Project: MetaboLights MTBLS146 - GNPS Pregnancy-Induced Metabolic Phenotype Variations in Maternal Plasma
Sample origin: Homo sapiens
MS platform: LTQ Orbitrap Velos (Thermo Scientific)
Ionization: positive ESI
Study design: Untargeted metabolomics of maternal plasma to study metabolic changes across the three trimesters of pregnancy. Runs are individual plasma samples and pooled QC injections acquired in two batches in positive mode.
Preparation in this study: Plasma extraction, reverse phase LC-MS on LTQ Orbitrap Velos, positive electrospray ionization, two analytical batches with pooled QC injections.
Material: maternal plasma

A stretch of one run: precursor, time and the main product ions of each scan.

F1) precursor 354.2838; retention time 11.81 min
# peak_mz  rel. int.
337.280  277
175.141  1000

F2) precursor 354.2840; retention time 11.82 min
# peak_mz  rel. int.
337.194  256
175.079  893
103.087  1000

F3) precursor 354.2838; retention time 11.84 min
# peak_mz  rel. int.
337.211  262
175.107  844
103.118  1000

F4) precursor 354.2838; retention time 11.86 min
# peak_mz  rel. int.
337.341  246
175.097  898
103.090  1000

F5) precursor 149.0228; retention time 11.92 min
# peak_mz  rel. int.
131.162  52
129.039  36
121.034  1000
119.071  130
116.997  882
107.123  86
93.125  102
85.053  65

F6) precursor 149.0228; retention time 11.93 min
# peak_mz  rel. int.
131.045  64
122.021  74
121.057  1000
119.064  147
116.985  954
107.136  97
93.111  127
85.079  45

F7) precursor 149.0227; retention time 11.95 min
# peak_mz  rel. int.
131.103  33
122.111  73
121.038  1000
119.010  151
116.944  941
93.080  107
85.000  34

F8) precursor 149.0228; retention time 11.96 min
# peak_mz  rel. int.
129.024  33
121.032  959
118.988  173
117.020  1000
93.119  149
85.001  56

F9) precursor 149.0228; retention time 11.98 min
# peak_mz  rel. int.
130.967  78
122.050  41
121.031  667
119.051  236
117.060  1000
107.084  106

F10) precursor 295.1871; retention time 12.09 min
# peak_mz  rel. int.
280.235  53
277.271  364
267.236  61
265.151  113
264.233  60
263.275  300
254.281  61
252.274  58
251.112  92
249.170  77
245.271  73
238.285  69
232.906  1000
183.090  461

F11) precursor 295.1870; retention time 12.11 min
# peak_mz  rel. int.
280.275  80
279.315  52
277.313  382
266.291  66
265.173  142
264.324  69
263.274  318
259.281  50
252.278  81
251.158  112
245.267  107
232.888  1000
219.057  67
183.095  857

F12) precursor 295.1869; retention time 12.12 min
# peak_mz  rel. int.
280.238  36
277.289  222
265.236  95
264.206  73
263.273  265
262.325  44
252.288  66
250.890  74
245.181  31
238.269  44
234.048  36
232.879  1000
183.061  764

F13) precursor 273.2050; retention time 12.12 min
# peak_mz  rel. int.
241.200  162
228.226  31
161.124  1000
143.138  710
129.121  57
111.083  33

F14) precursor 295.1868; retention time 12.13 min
# peak_mz  rel. int.
277.217  275
267.302  45
265.057  82
264.320  64
263.292  197
262.242  41
253.245  34
251.024  58
245.305  51
238.203  47
233.996  105
232.859  1000
183.072  734

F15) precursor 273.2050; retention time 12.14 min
# peak_mz  rel. int.
241.165  130
161.104  1000
143.093  700
129.079  71

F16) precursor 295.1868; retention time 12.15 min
# peak_mz  rel. int.
278.202  58
277.276  194
267.158  66
265.162  110
264.311  109
251.230  167
245.301  32
239.202  52
238.295  34
233.922  77
232.901  869
218.940  38
183.103  1000

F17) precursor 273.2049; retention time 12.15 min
# peak_mz  rel. int.
241.165  161
161.043  1000
143.076  762
129.149  52
111.015  36

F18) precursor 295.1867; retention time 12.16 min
# peak_mz  rel. int.
280.241  48
277.316  322
267.228  37
265.199  98
264.276  59
252.157  47
251.149  100
250.256  32
238.252  46
233.920  54
232.962  1000
218.951  39
183.086  664

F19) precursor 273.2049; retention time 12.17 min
# peak_mz  rel. int.
241.166  163
228.180  32
161.063  1000
143.058  659
129.063  64

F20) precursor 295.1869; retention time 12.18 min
# peak_mz  rel. int.
280.282  38
277.318  223
265.196  128
264.176  73
253.133  43
252.169  51
251.089  76
238.253  69
233.887  51
232.926  1000
218.943  32
183.108  347

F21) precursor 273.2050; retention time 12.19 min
# peak_mz  rel. int.
255.271  38
243.199  32
241.177  200
231.237  39
230.205  38
229.146  57
228.140  59
161.062  1000
143.052  783
129.120  74
111.068  46

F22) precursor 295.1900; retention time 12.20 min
# peak_mz  rel. int.
277.345  196
267.334  62
266.139  34
265.137  148
264.269  86
263.280  189
252.246  50
251.168  85
239.286  38
238.219  71
233.916  78
232.914  1000
218.952  42
183.121  166

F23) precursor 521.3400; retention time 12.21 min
# peak_mz  rel. int.
503.531  577
502.663  1000

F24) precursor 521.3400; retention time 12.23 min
# peak_mz  rel. int.
503.431  377
502.669  1000
185.149  31

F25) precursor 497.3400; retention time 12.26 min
# peak_mz  rel. int.
480.063  43
479.399  1000
185.128  213

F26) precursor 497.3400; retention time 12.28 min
# peak_mz  rel. int.
479.393  702
478.434  1000
185.071  170

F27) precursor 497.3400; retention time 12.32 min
# peak_mz  rel. int.
480.411  38
479.531  868
478.664  1000

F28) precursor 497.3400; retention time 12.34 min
# peak_mz  rel. int.
479.533  611
478.690  1000
185.202  41

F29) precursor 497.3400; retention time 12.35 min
# peak_mz  rel. int.
479.426  380
478.685  1000

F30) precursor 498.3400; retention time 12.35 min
# peak_mz  rel. int.
481.120  35
480.362  1000
186.083  84
185.075  271
184.100  796

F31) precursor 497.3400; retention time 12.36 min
# peak_mz  rel. int.
479.998  42
479.338  924
185.055  87
184.091  1000

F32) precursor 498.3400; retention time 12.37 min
# peak_mz  rel. int.
480.387  1000
478.754  104
186.071  70
185.072  248
184.103  692

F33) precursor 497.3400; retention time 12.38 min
# peak_mz  rel. int.
479.419  277
478.664  1000
184.119  278

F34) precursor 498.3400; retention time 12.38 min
# peak_mz  rel. int.
480.963  36
480.341  777
479.405  1000
478.394  36
186.079  66
185.064  147
184.060  373

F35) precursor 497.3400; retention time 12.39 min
# peak_mz  rel. int.
479.382  670
478.422  1000
185.068  48
184.073  453

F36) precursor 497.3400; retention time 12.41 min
# peak_mz  rel. int.
480.096  40
479.402  904
185.077  83
184.100  1000

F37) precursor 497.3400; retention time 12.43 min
# peak_mz  rel. int.
479.393  1000
478.411  943
185.062  86
184.106  545

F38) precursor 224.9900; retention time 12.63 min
# peak_mz  rel. int.
210.140  36
197.007  1000
195.003  170
193.157  50
181.018  386
180.188  52
179.167  32
168.181  579
167.052  124

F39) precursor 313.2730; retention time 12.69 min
# peak_mz  rel. int.
281.301  120
257.296  1000
239.229  413
221.233  92
187.158  32
165.142  61
151.161  77
139.145  34
137.129  136
125.145  71
123.140  272
109.144  333
103.119  53

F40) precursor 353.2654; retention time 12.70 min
# peak_mz  rel. int.
336.406  562
326.116  190
325.197  305
323.130  920
322.293  219
321.381  258
320.368  470
309.280  233
307.266  314
297.310  432
296.331  198
295.255  499
294.148  273
293.071  1000

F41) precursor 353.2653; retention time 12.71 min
# peak_mz  rel. int.
341.055  223
335.407  511
325.141  406
323.926  218
322.895  971
321.231  432
320.292  253
310.371  220
309.247  1000
308.258  403
295.301  243
292.974  559
281.202  516
279.313  208

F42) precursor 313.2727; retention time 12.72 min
# peak_mz  rel. int.
281.271  212
239.288  1000
221.261  214
201.208  62
179.199  43
149.147  53
145.165  44
139.102  91
137.126  371
125.145  160
123.162  556
117.128  43
103.131  106
95.132  813

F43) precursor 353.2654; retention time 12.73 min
# peak_mz  rel. int.
335.397  716
325.139  922
323.167  1000
322.178  403
321.327  401
320.389  482
311.360  338
309.344  708
308.306  644
307.380  473
297.358  368
295.297  295
293.016  667
281.268  519

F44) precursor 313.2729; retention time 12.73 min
# peak_mz  rel. int.
281.341  271
269.245  68
239.283  1000
201.231  53
187.191  71
179.231  47
173.146  67
151.193  207
145.188  38
137.164  310
135.158  42
121.093  38
117.156  65
103.114  109

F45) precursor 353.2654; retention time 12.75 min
# peak_mz  rel. int.
336.304  319
325.132  781
323.170  578
322.223  427
311.212  275
310.271  701
309.274  790
297.365  560
296.345  558
295.325  266
294.316  254
293.187  1000
279.345  305
266.216  240

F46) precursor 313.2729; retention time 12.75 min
# peak_mz  rel. int.
281.326  442
270.204  60
269.235  58
263.307  90
239.270  1000
221.272  190
201.191  49
173.168  68
165.208  146
151.187  155
139.162  69
137.158  335
125.132  134
95.120  806

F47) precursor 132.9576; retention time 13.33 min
# peak_mz  rel. int.
118.985  41
105.103  113
101.031  947
89.990  44
88.971  1000
87.081  98

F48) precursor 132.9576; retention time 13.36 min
# peak_mz  rel. int.
119.025  35
105.093  67
101.037  978
90.007  45
88.960  1000
88.064  37
87.092  119

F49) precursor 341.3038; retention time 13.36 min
# peak_mz  rel. int.
309.323  383
277.319  128
267.335  956
249.293  335
215.234  170
201.244  129
193.177  124
187.191  136
165.207  173
151.188  248
137.156  538
123.151  797
109.148  1000
103.121  130

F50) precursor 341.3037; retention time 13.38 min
# peak_mz  rel. int.
309.310  72
285.355  1000
267.326  218
215.216  45
187.172  33
179.166  40
165.156  45
151.143  71
137.159  123
123.165  182
109.130  244

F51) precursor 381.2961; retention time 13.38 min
# peak_mz  rel. int.
372.247  751
363.414  718
353.222  220
349.189  963
348.199  230
336.305  715
335.339  1000
325.205  447
321.275  302
291.233  243
283.289  354
280.327  218
269.144  227
211.101  292

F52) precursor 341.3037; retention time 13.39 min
# peak_mz  rel. int.
309.313  79
285.346  1000
267.332  253
249.306  101
201.146  40
187.215  36
179.162  31
165.166  48
151.153  71
137.144  132
125.104  48
123.131  201
109.111  234
103.112  31

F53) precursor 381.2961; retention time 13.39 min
# peak_mz  rel. int.
372.322  674
350.138  265
349.249  1000
336.311  946
335.390  678
322.252  409
321.161  301
307.292  252
293.119  273
282.238  238
280.333  450
269.114  399
265.250  249
210.131  544

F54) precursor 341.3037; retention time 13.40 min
# peak_mz  rel. int.
323.381  122
309.299  184
267.334  1000
215.246  156
201.216  166
193.207  109
187.199  129
165.192  156
151.180  260
137.178  489
125.165  164
123.160  761
111.124  623
103.116  106

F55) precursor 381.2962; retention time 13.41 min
# peak_mz  rel. int.
373.003  179
372.147  361
363.408  634
350.372  184
349.284  1000
325.311  369
323.401  241
322.321  283
321.386  253
291.239  194
283.253  386
280.285  171
210.112  199
209.093  170

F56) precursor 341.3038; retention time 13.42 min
# peak_mz  rel. int.
309.357  173
265.309  125
249.308  448
215.191  168
201.251  185
187.199  174
179.209  135
165.209  234
153.159  116
151.168  333
149.158  115
135.181  137
123.142  1000
117.157  125

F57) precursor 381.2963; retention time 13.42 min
# peak_mz  rel. int.
372.410  222
371.416  208
363.308  726
353.406  195
351.104  241
349.404  1000
337.414  229
335.322  819
325.290  361
324.356  303
307.254  353
306.064  254
268.987  271
210.163  561

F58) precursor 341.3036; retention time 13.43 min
# peak_mz  rel. int.
309.324  41
285.337  1000
215.160  43
187.161  38
179.216  31
165.185  38
151.134  66
137.154  137
125.085  52
123.137  204
109.123  234
103.112  30

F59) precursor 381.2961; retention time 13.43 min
# peak_mz  rel. int.
378.750  104
363.447  1000
349.419  983
345.416  262
338.362  183
337.370  213
336.362  398
325.262  246
307.150  166
306.032  184
295.123  143
283.356  348
280.230  192
210.088  146

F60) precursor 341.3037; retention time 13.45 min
# peak_mz  rel. int.
309.334  125
267.326  1000
229.248  124
215.220  146
201.204  134
193.210  140
179.214  109
165.188  168
151.153  285
137.162  555
135.155  93
125.166  165
109.145  906
103.126  104

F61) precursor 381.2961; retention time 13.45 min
# peak_mz  rel. int.
372.135  440
363.431  436
351.242  195
349.291  1000
345.315  130
337.218  168
336.323  806
321.357  320
309.309  146
283.314  507
269.163  243
237.209  244
211.084  159
210.083  467

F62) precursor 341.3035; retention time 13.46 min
# peak_mz  rel. int.
309.354  141
267.328  1000
229.292  115
215.256  158
207.148  58
201.221  109
187.198  132
179.222  126
177.153  58
149.186  85
139.167  96
137.165  440
121.163  65
117.155  75

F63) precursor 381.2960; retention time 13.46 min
# peak_mz  rel. int.
372.781  206
363.166  623
353.243  473
350.190  165
349.288  1000
337.222  509
336.348  443
335.384  717
291.163  191
283.300  269
255.285  160
251.230  169
217.244  154
210.147  220

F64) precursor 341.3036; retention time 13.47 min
# peak_mz  rel. int.
309.315  312
268.046  77
243.302  128
215.240  339
193.194  269
181.167  77
177.217  138
173.213  164
165.204  355
151.200  515
139.168  103
137.175  1000
135.181  207
121.133  166

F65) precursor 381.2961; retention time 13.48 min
# peak_mz  rel. int.
362.745  130
352.413  298
349.311  544
337.147  155
336.299  299
335.356  295
325.146  301
321.345  153
301.674  213
297.346  138
291.222  133
283.311  1000
248.283  146
209.108  143

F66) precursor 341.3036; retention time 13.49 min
# peak_mz  rel. int.
309.338  132
267.327  872
215.249  126
201.200  146
187.193  119
173.185  119
167.210  85
165.151  160
151.191  243
149.171  70
137.158  414
117.121  67
109.135  1000
103.142  96

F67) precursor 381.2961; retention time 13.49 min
# peak_mz  rel. int.
373.233  139
363.393  1000
350.137  230
349.359  374
338.226  219
337.342  228
336.324  640
335.326  574
325.114  424
283.313  688
269.260  271
253.290  143
235.200  182
210.160  369

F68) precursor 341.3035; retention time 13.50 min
# peak_mz  rel. int.
309.305  35
285.328  1000
267.295  229
215.237  45
201.152  40
193.157  32
187.227  38
165.170  39
151.173  83
137.124  134
125.105  51
123.136  223
111.132  160
109.137  244

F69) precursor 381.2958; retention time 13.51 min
# peak_mz  rel. int.
366.802  263
364.408  393
363.410  979
359.356  230
351.402  270
349.227  567
346.761  239
336.319  545
335.342  934
321.280  308
306.215  259
283.327  1000
274.261  248
189.122  226

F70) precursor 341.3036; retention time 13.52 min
# peak_mz  rel. int.
309.354  46
285.356  1000
267.335  237
249.282  97
201.224  37
187.203  36
165.136  32
151.127  56
137.117  141
125.152  43
123.143  200

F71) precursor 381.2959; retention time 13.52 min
# peak_mz  rel. int.
372.156  396
363.383  1000
362.667  204
352.335  148
336.341  561
335.343  443
321.299  267
311.230  181
307.333  188
283.265  909
280.241  126
269.102  299
223.156  136
173.094  159

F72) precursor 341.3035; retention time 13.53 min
# peak_mz  rel. int.
309.287  412
215.247  328
201.174  272
193.204  262
187.160  288
179.194  223
173.176  181
167.161  175
165.162  340
153.116  233
151.152  507
137.152  1000
135.145  211
103.125  220

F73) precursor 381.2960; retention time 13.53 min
# peak_mz  rel. int.
372.401  339
349.346  1000
348.700  344
337.163  238
336.351  433
321.271  562
301.371  438
293.311  237
291.257  248
283.247  648
279.303  214
269.076  485
210.103  222
120.978  228

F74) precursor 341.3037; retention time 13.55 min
# peak_mz  rel. int.
309.349  158
267.315  923
249.311  354
215.220  153
201.209  164
193.195  143
187.175  137
165.205  154
151.174  283
137.112  527
125.133  182
123.155  872
109.150  1000
103.116  100

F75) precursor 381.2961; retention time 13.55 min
# peak_mz  rel. int.
372.032  387
363.324  704
349.345  1000
345.232  364
338.303  255
337.322  175
336.399  570
335.349  618
325.341  375
321.317  819
305.314  158
295.111  246
269.096  233
243.266  221

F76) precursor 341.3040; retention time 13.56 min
# peak_mz  rel. int.
309.326  55
285.341  1000
267.297  239
249.288  114
201.156  39
179.197  39
165.174  50
151.145  67
137.139  141
135.127  35
125.135  44
123.106  241
111.134  151
109.137  281

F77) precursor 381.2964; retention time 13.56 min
# peak_mz  rel. int.
372.237  412
349.291  585
348.256  190
345.260  301
338.135  185
337.327  331
336.349  735
335.399  553
325.355  249
321.323  500
293.141  399
283.353  1000
269.336  208
210.131  258

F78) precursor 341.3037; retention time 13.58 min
# peak_mz  rel. int.
309.361  45
285.333  1000
267.328  267
249.295  106
215.205  43
201.180  47
187.123  36
165.162  40
151.118  76
137.143  142
123.153  231
111.143  155
109.121  243
103.093  36

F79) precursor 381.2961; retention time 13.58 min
# peak_mz  rel. int.
372.865  270
351.060  112
349.333  809
348.247  129
345.342  185
335.272  1000
325.249  194
322.723  154
320.279  173
311.014  118
307.332  109
305.290  114
210.161  473
189.176  109

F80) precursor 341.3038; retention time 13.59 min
# peak_mz  rel. int.
336.376  58
309.381  399
286.052  175
277.302  146
229.261  169
215.215  375
193.226  260
187.191  310
179.228  226
177.193  169
165.213  315
159.162  123
155.163  44
137.168  1000

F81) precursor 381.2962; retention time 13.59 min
# peak_mz  rel. int.
371.944  318
353.358  236
352.415  216
351.277  413
349.403  786
338.420  288
336.317  328
325.233  280
321.373  1000
311.241  168
305.353  193
291.261  161
210.153  260
189.232  169

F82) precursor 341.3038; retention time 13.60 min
# peak_mz  rel. int.
323.334  35
309.333  53
285.334  1000
267.299  252
249.286  87
201.132  44
179.178  42
165.145  39
151.134  58
137.134  142
125.099  55
123.113  216
111.141  144
109.139  241

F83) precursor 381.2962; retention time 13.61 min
# peak_mz  rel. int.
363.350  478
350.842  129
349.361  465
348.751  128
345.348  290
336.304  445
335.266  398
325.093  199
321.279  1000
309.298  210
293.202  238
283.350  394
280.016  156
210.137  154

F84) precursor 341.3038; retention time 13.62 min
# peak_mz  rel. int.
323.337  32
309.316  53
285.343  1000
267.305  245
215.179  40
201.147  47
187.159  37
165.147  43
151.154  60
137.141  139
125.129  52
123.123  208
111.134  156
109.123  262

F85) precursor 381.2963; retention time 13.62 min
# peak_mz  rel. int.
372.385  289
363.299  693
353.155  154
351.137  186
349.316  648
337.152  171
336.205  522
335.355  669
325.361  379
321.246  1000
307.196  160
291.225  193
283.196  467
189.149  159

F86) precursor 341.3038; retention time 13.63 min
# peak_mz  rel. int.
309.349  80
285.960  34
285.336  1000
267.335  228
215.205  51
201.164  32
187.184  35
179.184  38
165.185  45
151.195  64
137.169  134
125.137  41
123.155  231
111.152  163

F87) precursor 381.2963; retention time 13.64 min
# peak_mz  rel. int.
372.325  219
371.383  360
363.403  863
353.391  249
349.245  1000
338.351  348
336.395  254
335.345  619
325.141  503
321.344  660
301.335  265
283.347  852
269.102  211
210.166  289

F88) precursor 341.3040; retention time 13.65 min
# peak_mz  rel. int.
323.357  36
309.336  93
285.338  1000
267.305  234
249.313  98
201.188  32
187.162  40
179.210  32
165.186  47
137.138  140
125.141  38
123.129  200
111.141  157
109.139  266

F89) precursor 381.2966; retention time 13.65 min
# peak_mz  rel. int.
372.232  502
364.409  189
363.317  1000
349.195  916
345.371  267
337.243  391
336.266  658
335.347  639
325.349  320
322.201  188
279.222  206
255.255  252
210.112  238
189.093  352

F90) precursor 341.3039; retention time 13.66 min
# peak_mz  rel. int.
309.328  68
285.325  1000
267.310  244
249.275  114
215.157  42
201.117  36
193.217  36
165.149  42
151.161  74
137.140  161
123.142  216
111.152  158
109.130  269
103.054  36

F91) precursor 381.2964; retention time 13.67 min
# peak_mz  rel. int.
372.341  224
363.279  958
351.033  281
349.298  854
337.200  267
336.331  643
335.248  951
325.153  517
323.341  240
321.298  1000
291.155  282
283.343  812
269.124  199
210.053  328
